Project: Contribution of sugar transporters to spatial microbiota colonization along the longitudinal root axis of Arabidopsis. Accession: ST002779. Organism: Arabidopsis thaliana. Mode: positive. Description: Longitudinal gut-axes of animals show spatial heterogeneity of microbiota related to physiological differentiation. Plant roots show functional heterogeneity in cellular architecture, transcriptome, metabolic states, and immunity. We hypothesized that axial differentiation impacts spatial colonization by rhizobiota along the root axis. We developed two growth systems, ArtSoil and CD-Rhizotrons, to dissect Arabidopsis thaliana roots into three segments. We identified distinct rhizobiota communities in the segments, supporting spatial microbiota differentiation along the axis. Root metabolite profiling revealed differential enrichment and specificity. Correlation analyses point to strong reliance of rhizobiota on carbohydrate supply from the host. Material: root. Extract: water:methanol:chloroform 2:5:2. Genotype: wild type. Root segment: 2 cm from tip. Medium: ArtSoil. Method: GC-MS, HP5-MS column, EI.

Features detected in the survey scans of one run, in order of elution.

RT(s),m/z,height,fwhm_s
1419,328.033,3.2e3,4
1424,483.400,3.0e3,2
1424,195.054,2.5e3,6
1424,482.400,5.7e3,2
1424,191.090,2.6e3,9
1424,156.093,6.3e3,2
1424,103.056,5.0e3,3
1424,207.213,4.8e3,2
1424,211.150,4.2e3,1
1424,139.150,4.0e3,2
1424,269.228,3.5e3,2
1424,154.079,3.1e3,5
1424,297.259,2.9e3,2
1424,209.132,2.7e3,2
1424,85.102,2.3e4,2
1424,97.102,2.2e4,2
1424,215.181,2.2e4,2
1424,77.038,2.1e4,3
1424,148.124,2.0e4,2
1424,355.338,2.0e4,2
1424,177.165,2.0e4,2
1424,201.166,2.0e4,2
1424,111.118,1.9e4,2
1424,132.093,1.8e4,2
1424,171.119,1.7e4,2
1424,134.109,1.7e4,2
1424,354.331,1.7e4,2
1424,185.134,1.7e4,2
1424,259.244,1.7e4,2
1424,329.323,1.6e4,2
1424,106.077,1.6e4,2
1424,261.260,1.6e4,2
1424,137.134,1.5e4,2
1424,108.093,1.5e4,2
1424,162.140,1.4e4,2
1424,247.244,1.4e4,2
1424,245.229,1.4e4,2
1424,144.094,1.4e4,2
1424,187.150,1.3e4,2
1424,174.141,1.3e4,2
